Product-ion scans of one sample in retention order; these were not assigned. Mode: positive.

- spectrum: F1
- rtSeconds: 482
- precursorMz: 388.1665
MZ          norm. int.
383.1045    13
375.1683    24
369.2133    16
368.1586    14
365.1481    18
356.1381    14
348.0606    19
345.2161    47
336.8941    18
333.3564    13
331.2197    16
328.8768    13
320.1080    13
314.2174    15
312.9241    14
304.9209    14
259.0374    13
239.2447    18
234.9179    15
232.9393    16
181.0846    13
161.1345    19
151.1157    15
149.0360    14
147.1185    100
137.0936    15
133.1057    15
111.0300    18

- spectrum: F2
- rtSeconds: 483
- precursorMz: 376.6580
MZ          norm. int.
345.7106    35
340.8507    28
332.1040    41
330.9318    100
329.2342    27
322.9164    39
313.1981    39
312.9186    62
297.0866    37
295.9009    26
294.9039    35
293.0492    56
290.8864    23
288.9177    37
282.9243    41
272.1625    26
265.1753    23
264.9031    55
257.1478    44
223.0473    39
209.1322    32
148.1263    32
147.1182    81
137.9034    41

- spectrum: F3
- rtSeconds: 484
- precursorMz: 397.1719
MZ          norm. int.
395.3188    30
362.2029    31
357.2409    42
352.3885    30
340.2411    31
339.2266    100
337.2485    29
331.3899    39
331.2146    37
322.2051    28
321.2155    67
321.0772    29
313.2035    47
310.0614    28
297.2067    57
295.2029    49
292.9062    33
290.9000    37
277.0998    32
271.0605    47
262.9265    36
194.9367    30
190.1702    54
189.1615    29
155.1100    32
147.1195    71
136.9305    34
133.1057    29

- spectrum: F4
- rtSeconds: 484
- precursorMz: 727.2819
MZ          norm. int.
725.5337    28
723.4678    29
694.4673    25
686.5444    25
660.3062    78
659.2862    93
644.7687    26
618.2733    32
588.8514    27
578.2747    31
523.4767    28
516.3795    25
467.3573    31
466.3381    26
460.2923    25
459.2696    26
455.1885    27
425.3067    30
414.2730    26
402.8967    28
392.2964    72
339.2945    43
338.2778    33
337.2788    100
337.2192    29
220.9331    29
191.1815    29
184.1100    31

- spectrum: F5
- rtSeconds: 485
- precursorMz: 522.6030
MZ          norm. int.
522.6028    100
519.3504    6
504.3706    6
495.2541    9
478.3298    6
476.8184    6
475.2552    5
461.0455    5
451.4935    12
434.8654    8
428.8520    6
410.8169    8
396.8635    7
388.2205    6
379.9868    6
378.9090    9
361.2377    6
351.2499    9
338.2433    7
322.8806    8
321.2163    8
313.2234    5
270.3141    13
261.2619    8
241.8777    6
194.9367    7
189.0439    7
155.0133    5

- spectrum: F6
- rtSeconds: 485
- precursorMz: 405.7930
MZ          norm. int.
365.2421    49
357.2386    31
340.8948    32
340.2238    48
339.2269    60
337.2118    100
332.2237    29
322.2159    26
321.2128    46
319.1930    52
307.2014    29
303.2204    24
295.2072    48
293.1957    32
285.2724    28
274.1624    26
270.9819    26
267.1689    28
264.2704    23
262.2649    50
220.9361    28
218.9837    24
200.9553    30
184.0763    49
155.0778    35
146.9853    31
109.1049    34
104.1099    24

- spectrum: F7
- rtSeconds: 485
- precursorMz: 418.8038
MZ          norm. int.
371.0665    31
365.2393    32
365.1484    41
357.2389    57
352.8444    25
347.1293    23
345.2150    22
344.8896    22
344.1988    24
339.2238    100
338.9135    23
338.2067    23
338.1299    23
337.2062    47
331.2210    25
323.2276    30
321.2097    37
319.2014    30
313.2071    46
307.0410    25
296.8842    22
260.1212    31
224.1067    26
191.1154    24
190.0110    25
184.0776    25
147.1217    35
136.9352    33

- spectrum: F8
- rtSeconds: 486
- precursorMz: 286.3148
MZ          norm. int.
284.2884    43
267.1331    27
260.9211    100
258.1221    30
255.9429    50
250.8614    41
240.2246    5
231.2142    15
230.9147    68
227.0569    29
226.9100    34
214.9338    26
204.8773    43
200.9312    44
180.9346    18
122.1013    52
121.1006    44

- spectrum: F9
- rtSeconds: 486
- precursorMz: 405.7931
MZ          norm. int.
403.8120    34
386.3914    29
381.1670    28
359.2509    27
355.2110    30
347.2317    48
344.0733    26
340.1970    25
339.2237    81
338.2287    35
337.8884    35
337.2741    25
313.2115    100
299.8958    24
295.1950    27
283.8490    28
283.2458    31
272.8689    27
258.0422    25
240.0355    30
184.0763    26
162.9575    25
158.9556    30
137.0796    26
135.0044    59
125.0014    32
109.1070    31
104.1058    24

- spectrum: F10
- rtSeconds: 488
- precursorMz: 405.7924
MZ          norm. int.
403.1804    31
385.7900    31
381.2020    32
377.2489    31
373.2664    30
367.1931    40
363.0936    35
359.8773    37
359.2509    30
357.2393    39
345.2113    30
343.2543    35
340.2389    58
337.2083    100
330.2569    31
322.2094    62
319.1959    53
314.2200    54
313.2110    86
295.1971    43
289.7708    30
274.1723    36
266.1679    31
264.2610    35
230.9026    32
184.0768    68
147.1156    34
104.1101    35

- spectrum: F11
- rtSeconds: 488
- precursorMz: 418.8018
MZ          norm. int.
417.2516    23
377.8483    23
361.2120    23
357.2369    40
353.2657    22
352.8780    24
347.2257    25
343.1943    22
339.2245    100
338.9294    21
337.2148    40
331.2190    23
323.2241    25
321.2188    35
319.1969    37
313.2121    29
297.1655    27
288.2077    23
282.1282    26
275.8423    20
259.1431    22
251.0600    32
236.9660    25
198.9697    26
184.0830    21
180.9587    21
97.1003     21
95.0850     21

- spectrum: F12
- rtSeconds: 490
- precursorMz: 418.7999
MZ          norm. int.
417.2475    29
399.8545    31
397.7322    27
389.7709    27
365.2279    27
362.2484    25
358.2331    35
357.2377    31
353.2408    26
345.2852    26
343.1916    30
340.2374    28
339.2275    100
339.0417    25
337.2115    43
322.2116    27
321.2110    40
319.1953    30
313.2100    65
305.2581    26
299.1001    25
295.2063    60
294.9124    26
287.6944    36
276.8911    27
272.1527    33
259.0630    32
129.1224    32

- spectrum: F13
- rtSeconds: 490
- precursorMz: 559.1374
MZ          norm. int.
559.1371    100
544.9850    7
490.3830    10
474.3618    13
461.1994    7
459.2227    8
457.1949    9
446.8328    7
433.8368    11
380.8679    8
379.9169    8
374.8908    9
356.0705    8
346.0808    8
321.1414    11
314.1116    11
305.2338    8
302.8947    8
301.2173    21
298.1352    8
288.9395    12
275.7068    9
261.1461    8
220.9350    13
190.9614    8
179.0309    10
153.0669    10
146.9925    7

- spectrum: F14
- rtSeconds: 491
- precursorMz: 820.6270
MZ          norm. int.
820.6305    66
818.5970    26
806.6124    14
792.6390    13
771.4350    15
763.5598    24
761.6011    13
761.5602    16
761.5487    21
760.5751    14
759.5137    13
743.5126    13
632.9277    15
579.2179    13
573.4893    14
567.9030    14
554.2581    19
553.2550    15
510.4181    17
442.9206    13
432.8839    12
368.3228    13
302.2301    14
186.0730    15
185.1809    15
184.0749    100
183.8131    13
146.9756    17

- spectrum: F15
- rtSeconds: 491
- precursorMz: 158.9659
MZ          norm. int.
146.0867    100
145.0805    53
104.9441    40
101.9585    55

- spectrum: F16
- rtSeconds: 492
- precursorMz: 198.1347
MZ          norm. int.
181.9882    48
176.9811    41
176.9546    30
174.9741    100
166.9680    43
158.9698    28
157.9610    43
156.9671    83
141.0954    34
140.9607    41
140.9442    31
138.9688    39
138.9533    39
128.1089    27
123.1239    35
120.1563    13
97.9947     43
95.0870     34

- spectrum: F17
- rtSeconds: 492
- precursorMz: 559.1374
MZ          norm. int.
559.1419    45
557.3572    17
523.0261    12
501.1532    13
492.3971    17
478.3406    22
464.3333    14
463.0904    12
447.2914    13
442.8871    17
397.2482    17
369.2095    13
361.8470    14
340.1126    13
337.2083    16
332.2165    12
321.2159    12
313.2022    14
311.2014    13
303.2256    16
301.2149    100
301.1823    14
281.1295    13
225.1417    14
192.9550    14
187.1605    12
174.0807    14
166.0691    14

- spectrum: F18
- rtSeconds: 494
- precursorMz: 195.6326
MZ          norm. int.
174.9719    71
169.9566    28
161.9631    43
156.9657    100
150.0704    32
149.0628    38
144.9487    52
134.9443    36
128.9890    29
124.1152    36
100.9761    54
97.9927     52
93.0794     37

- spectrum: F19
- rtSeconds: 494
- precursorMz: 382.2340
MZ          norm. int.
364.8515    31
349.2363    32
337.8665    37
334.2473    27
333.2142    20
332.2220    24
331.2210    100
319.2078    27
318.8843    30
315.2131    18
314.2163    51
313.2086    51
296.2022    27
295.1976    79
266.8910    23
258.0806    39
255.1221    29
244.8738    17
236.9048    31
233.9336    27
225.1208    20
216.9811    28
180.9587    22
147.1180    49
124.0487    31
121.1034    40
104.1038    41
101.9464    24

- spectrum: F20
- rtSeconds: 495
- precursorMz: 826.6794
MZ          norm. int.
826.6757    19
824.6549    7
823.6351    11
822.6236    8
779.1764    7
765.5703    16
764.5574    7
763.5618    8
757.5723    9
742.5686    9
737.4255    10
730.2283    15
701.9399    8
629.5675    9
613.5712    7
552.1774    10
536.8433    10
504.3349    11
486.8572    8
434.8779    10
413.2812    9
399.2896    7
352.1905    9
226.9490    8
224.9655    9
207.9998    9
185.0800    10
184.0754    100

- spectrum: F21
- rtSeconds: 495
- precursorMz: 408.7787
MZ          norm. int.
407.2547    43
370.8825    43
367.1970    51
363.0746    44
362.8471    38
351.0336    39
344.0881    42
338.2177    100
337.2032    53
313.2079    81
300.8408    39
295.1984    56
274.9143    38
265.1979    57
264.2039    44
262.2472    44
250.1873    39
234.8935    50
230.9359    41
194.0901    47
184.0799    48
180.9560    38
177.0870    38
147.1228    42
141.0174    39
136.0679    43
135.1223    56
131.0062    39

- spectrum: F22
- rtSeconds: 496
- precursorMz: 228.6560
MZ          norm. int.
219.1146    34
212.1304    23
197.8820    22
196.1361    24
195.0701    26
164.0721    6
158.9656    23
153.0275    21
149.0138    54
131.0040    100
112.9973    26

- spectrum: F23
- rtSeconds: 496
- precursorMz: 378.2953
MZ          norm. int.
359.2476    32
343.2285    11
342.2423    15
341.2452    23
341.2177    12
339.2213    20
337.1096    10
331.2215    10
324.2282    13
323.2279    27
321.2065    11
313.9212    10
312.9181    13
293.1855    10
278.8983    10
276.1928    14
269.1079    12
259.0214    10
257.1351    11
247.1556    11
245.1612    65
237.1070    11
223.9250    15
223.0496    36
214.9309    10
139.1519    12
121.0349    16
112.0284    100

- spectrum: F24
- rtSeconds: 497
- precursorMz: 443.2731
MZ          norm. int.
441.2677    13
396.0353    15
391.2873    24
382.3063    13
379.2694    13
377.2549    13
364.2473    15
359.2519    34
357.2413    17
345.2419    17
344.2173    12
342.2461    16
341.2401    100
339.2177    13
332.2165    13
325.2955    19
324.2339    13
323.2282    88
293.1242    15
258.0998    12
213.9895    13
184.0668    13
182.0366    18
179.0789    17
162.9422    14
151.0766    17
137.0190    13
112.9922    13

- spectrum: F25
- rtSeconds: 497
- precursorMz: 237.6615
MZ          norm. int.
221.1165    14
218.9320    4
202.9391    15
194.9422    7
191.9417    15
191.0384    15
182.1010    11
181.1622    15
181.0819    19
167.0220    10
149.0124    25
143.9990    18
134.9516    10
132.8532    11
131.0023    100
125.0593    14
123.1151    14
119.0876    15
119.0051    32
112.9910    14
109.0987    16
98.9763     14
95.0870     18

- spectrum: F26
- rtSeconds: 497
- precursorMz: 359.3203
MZ          norm. int.
357.2516    50
357.2274    44
341.2399    71
339.2194    73
339.1663    43
338.9098    51
336.9160    39
323.2243    47
322.2016    40
321.2184    81
301.1689    40
295.1619    36
273.1320    38
268.3119    42
249.0679    52
177.0076    53
160.9920    42
158.9706    35
139.1120    52
137.1332    47
131.0062    100
123.1194    36
117.0914    47
111.1223    40
110.1071    40
109.1043    49
98.9723     48
95.0877     82

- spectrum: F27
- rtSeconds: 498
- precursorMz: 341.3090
MZ          norm. int.
339.2230    100
336.8174    17
322.2123    16
321.3733    5
321.2176    27
317.2020    23
309.1404    20
295.1892    19
287.1512    15
278.1410    27
257.1127    20
252.9208    14
245.1261    17
244.9205    12
240.1043    15
237.1315    15
218.1171    7
196.0804    19
195.0728    16
179.0203    16
173.0607    13
153.0251    16
149.0263    15
147.1084    21
136.1236    24
110.9755    16
95.0870     26

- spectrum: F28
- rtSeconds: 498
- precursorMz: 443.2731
MZ          norm. int.
422.1278    23
397.2733    27
377.2528    27
360.2512    22
359.2626    23
341.2918    24
341.2424    100
339.2309    27
327.2187    20
325.2416    29
323.2318    65
321.2106    51
297.0900    26
293.0799    20
290.8831    20
282.8942    26
264.2783    22
261.1622    24
239.1308    21
236.9660    24
223.9667    21
223.0978    22
216.9781    22
176.9970    19
167.1429    27
158.9663    40
140.1443    31
116.0557    26

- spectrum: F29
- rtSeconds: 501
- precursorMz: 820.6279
MZ          norm. int.
820.6238    57
783.6270    28
782.5876    33
762.5484    27
761.5535    48
759.5405    29
727.7726    25
642.8549    29
618.8722    25
606.1744    24
589.5568    30
589.4504    25
548.2794    29
541.3857    25
465.1699    29
463.2074    24
461.3704    30
461.2678    26
460.3535    27
460.2608    45
459.2056    25
397.2720    38
328.9381    28
327.2295    28
277.2257    28
185.0793    26
184.0761    100
146.9844    25

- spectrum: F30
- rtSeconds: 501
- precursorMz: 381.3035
MZ          norm. int.
377.2519    33
361.2680    55
360.2508    55
359.2550    61
346.2474    70
342.2401    60
341.2367    78
325.2353    33
324.2393    78
323.2283    81
314.9128    32
284.0972    36
283.8155    38
227.1035    41
225.0551    37
223.0532    56
187.9482    40
150.0777    41
149.0312    31
149.0093    32
139.0791    31
134.9975    64
131.0027    100
117.0161    35
114.0278    38
113.0333    85
112.9913    35
112.0303    73

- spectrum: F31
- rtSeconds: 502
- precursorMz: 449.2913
MZ          norm. int.
447.3799    14
430.2586    18
407.4315    15
401.1848    17
395.0339    20
382.2946    17
381.3535    16
381.3008    100
369.7489    23
367.2656    15
364.2569    15
349.1754    14
343.2026    21
339.2323    17
331.2417    16
330.2642    15
329.2956    16
329.2390    19
327.2423    17
267.8785    17
237.1989    15
215.1002    15
191.0659    20
184.0722    15
163.1150    19
158.9606    15
125.0014    19
123.0444    15

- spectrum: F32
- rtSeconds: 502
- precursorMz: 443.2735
MZ          norm. int.
415.2660    8
391.2785    7
377.2622    12
361.2529    11
360.2566    19
359.7423    8
359.2532    100
343.2565    8
342.2446    15
341.2418    86
327.2256    7
324.2325    17
323.2299    85
282.1917    8
281.1763    8
281.0862    7
275.1684    7
271.1719    7
248.1422    10
237.1407    8
235.1253    8
233.1216    8
177.0118    8
167.0194    8
155.0262    7
130.9997    8
123.0422    7
95.0812     7

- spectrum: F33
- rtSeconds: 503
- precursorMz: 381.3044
MZ          norm. int.
381.3009    30
379.2422    22
364.2486    20
359.2464    100
343.2321    28
342.2447    24
341.2415    60
328.2238    22
327.2281    48
324.2257    28
323.2317    79
314.9163    34
307.1247    21
249.1181    20
243.1142    20
223.0532    36
171.0142    20
150.0179    25
149.0134    29
134.9951    43
133.0145    19
133.0048    23
132.0081    22
131.0027    48
123.1283    25
121.0590    22
112.0305    53
100.9928    33

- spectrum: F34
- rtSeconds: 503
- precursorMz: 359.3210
MZ          norm. int.
341.3617    10
341.3044    15
303.2863    12
267.2730    11
215.0564    10
190.1592    11
179.1798    10
171.1782    11
164.1461    10
159.1338    10
151.1485    20
149.1357    10
139.1519    12
137.1307    36
135.1177    11
125.1372    13
125.0971    9
123.1184    52
121.1021    10
117.0925    10
111.1194    27
111.0795    11
110.1045    27
109.1021    83
100.0822    10
97.1012     23
96.0934     12
95.0857     100

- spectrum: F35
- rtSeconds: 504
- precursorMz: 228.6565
MZ          norm. int.
152.1499    29
149.0128    29
134.9951    28
131.0040    89
119.0876    25
116.9859    27
112.9916    100
101.9645    30
95.0870     28

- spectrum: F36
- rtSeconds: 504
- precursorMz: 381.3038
MZ          norm. int.
360.2704    31
359.2520    45
342.3036    26
342.2453    78
341.2422    97
337.2119    27
331.2197    49
328.2166    31
325.2703    32
324.2357    51
323.2245    63
245.1136    34
227.0599    31
227.0329    30
224.0632    32
223.0497    69
199.0539    28
156.0110    33
149.0121    30
134.9942    69
131.0028    100
122.0376    30
121.0393    28
114.0246    35
112.9924    27
112.0284    37
109.1049    40
96.0910     34

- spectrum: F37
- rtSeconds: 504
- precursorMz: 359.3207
MZ          norm. int.
341.2992    18
341.2330    19
329.2053    13
323.2241    18
287.2591    11
287.1512    16
267.2749    22
233.2128    19
225.2313    14
220.9341    20
201.1880    16
200.0238    15
179.1774    11
160.1446    22
137.1346    32
135.1223    24
131.0016    20
124.1196    15
123.1201    62
117.0893    18
111.1181    17
111.0825    21
110.1030    21
109.1035    54
97.1003     32
97.0670     18
96.0910     13
95.0869     100

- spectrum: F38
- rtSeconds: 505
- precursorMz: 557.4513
MZ          norm. int.
381.2973    4
380.7966    4
379.7966    5
379.3009    17
378.7952    42
378.2946    100

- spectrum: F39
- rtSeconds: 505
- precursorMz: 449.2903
MZ          norm. int.
421.2287    21
407.2025    21
405.1729    22
403.3217    19
382.3102    21
381.3048    100
375.2068    27
373.3126    37
359.2509    20
356.8482    19
349.2275    21
345.2457    29
331.2197    21
329.2515    28
329.2017    19
329.0573    20
327.2151    24
324.2518    28
318.2840    26
295.1892    43
264.1716    27
260.1661    30
255.1253    41
178.9617    39
175.9606    18
158.9857    19
137.0213    23
107.9687    20

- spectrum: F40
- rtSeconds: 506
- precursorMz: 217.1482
MZ          norm. int.
200.9325    32
181.9829    30
176.9520    26
160.1673    5
160.0842    33
156.9621    33
149.0144    36
146.1155    31
145.1021    38
143.0810    28
131.0199    43
131.0024    100
112.9907    36
98.9782     40

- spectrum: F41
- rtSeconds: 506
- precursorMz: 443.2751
MZ          norm. int.
443.2766    23
441.3659    20
441.3220    22
441.2635    27
385.2694    23
378.2004    22
359.2531    81
356.3109    19
354.8585    21
353.0650    24
348.6847    25
341.2404    77
327.2187    33
325.2344    20
324.2329    40
323.2336    100
311.1838    21
287.0433    24
255.0426    19
194.1955    28
177.0182    20
169.0523    25
156.8997    22
140.9607    27
130.9994    22
123.1195    31
116.9838    24
112.9868    24

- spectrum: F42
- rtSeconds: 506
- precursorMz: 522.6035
MZ          norm. int.
522.6033    100
504.3975    3
464.8438    3
464.2646    2
462.3070    4
450.3313    2
426.9583    3
390.8541    2
390.7302    3
385.2382    4
379.8549    3
365.2242    4
363.8638    2
360.2474    2
352.2577    5
342.8857    3
336.8904    3
333.2910    3
315.2307    3
300.8857    3
298.9212    2
289.1038    4
270.3163    3
246.0337    3
245.0046    3
184.0425    3
177.0923    2
162.9371    3

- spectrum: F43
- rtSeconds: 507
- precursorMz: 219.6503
MZ          norm. int.
218.1142    31
180.9507    35
178.1187    26
158.0486    28
152.9488    36
149.0117    31
131.0041    100
121.0897    21
112.9931    81

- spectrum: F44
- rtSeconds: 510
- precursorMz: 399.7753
MZ          norm. int.
380.2816    39
360.2134    26
359.2433    38
358.2557    30
353.8395    34
341.2375    32
339.9768    32
339.2267    100
332.2222    36
331.2177    54
323.2384    27
322.2159    28
321.2176    78
313.2141    52
313.1811    27
306.8841    41
296.8602    31
296.1977    45
295.1952    74
294.8816    43
264.9582    43
262.9346    33
254.1694    40
194.9398    37
184.0668    43
140.1490    37
135.0067    37
123.0400    58

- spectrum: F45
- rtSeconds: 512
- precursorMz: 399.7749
MZ          norm. int.
397.3307    31
370.8557    27
359.2659    40
357.2290    54
355.8489    25
341.2494    29
339.3203    34
339.2246    59
333.2184    27
322.9236    37
322.2087    34
321.2189    91
313.2105    100
309.2189    26
296.1971    36
295.2033    32
290.9000    26
283.2764    28
270.9622    37
265.9666    27
241.1972    27
239.2293    26
237.1131    27
198.9304    46
194.9450    37
194.0929    35
184.0776    35
135.0021    35

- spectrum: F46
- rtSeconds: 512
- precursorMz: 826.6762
MZ          norm. int.
826.6793    13
823.6402    6
823.5327    6
820.6681    8
808.5523    7
795.6339    5
794.6074    10
782.5800    7
771.4905    6
761.5449    7
740.7855    6
712.7217    6
697.4736    6
660.7496    6
644.5261    6
629.8871    5
582.8254    6
534.8670    6
473.1923    9
465.3202    5
464.4062    5
432.3541    7
337.2741    6
320.8598    6
258.0742    6
185.0780    12
184.1055    6
184.0752    100

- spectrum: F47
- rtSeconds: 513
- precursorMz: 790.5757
MZ          norm. int.
790.5853    15
788.6120    7
787.6276    5
787.6066    4
786.6093    7
735.5486    9
731.5110    13
711.9302    4
646.7208    5
606.5500    16
605.5568    25
605.4691    5
603.5386    5
589.5547    6
541.7840    4
186.0817    5
185.0795    18
184.0754    100
146.9881    5

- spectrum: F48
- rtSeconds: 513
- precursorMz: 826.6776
MZ          norm. int.
826.6779    11
824.6461    13
822.6673    11
782.5855    7
769.5734    8
758.5381    9
757.5644    14
756.5389    12
741.5386    7
740.7530    7
730.7393    7
725.4962    6
720.7670    9
686.7687    8
684.4602    8
670.7681    11
667.5916    6
579.7976    7
557.1927    9
372.8744    9
337.3399    7
262.0442    7
223.0949    7
185.0791    12
184.0756    100
182.0876    7
146.9853    9
125.0022    13

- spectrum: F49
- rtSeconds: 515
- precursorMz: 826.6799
MZ          norm. int.
826.6716    18
823.5938    14
822.6134    8
794.6237    13
774.6222    11
769.4850    9
756.5518    11
743.5886    9
742.4927    7
741.5007    10
726.3935    7
709.5215    7
692.2297    8
674.7893    9
670.7861    7
667.4219    8
647.5325    9
546.3658    9
504.3507    7
469.3040    8
329.2486    7
329.1620    7
262.2440    9
190.1372    9
185.0806    8
184.1235    7
184.0760    100
146.9780    7

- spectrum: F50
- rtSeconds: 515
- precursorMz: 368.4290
MZ          norm. int.
368.4291    100
366.3318    4
352.3885    3
328.3789    8
324.1013    12
322.2337    6
256.8894    10
254.1091    10
232.9454    7
208.2065    6
113.9875    8

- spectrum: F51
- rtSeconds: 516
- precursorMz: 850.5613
MZ          norm. int.
848.6583    55
847.6945    22
830.6011    22
811.6962    29
794.6024    26
784.5673    41
783.5868    29
783.4209    37
782.6447    29
782.5764    100
768.5964    25
756.5553    21
755.7453    26
742.5740    21
723.5121    23
713.1521    21
674.2570    23
477.8706    23
392.3684    21
366.1404    25
307.9204    27
301.1550    32
262.0635    26
226.9550    26
208.1060    30
184.0761    35
158.9756    23
146.9828    21

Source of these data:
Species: Homo sapiens
Mass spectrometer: maXis
Study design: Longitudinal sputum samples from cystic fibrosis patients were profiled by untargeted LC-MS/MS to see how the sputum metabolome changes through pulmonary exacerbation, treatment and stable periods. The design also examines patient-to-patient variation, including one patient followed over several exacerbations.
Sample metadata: clinical group: cystic fibrosis; extract: ethyl acetate then methanol; material: sputum; method: Bruker maXis qTOF, positive mode, LC-MS/MS
Title: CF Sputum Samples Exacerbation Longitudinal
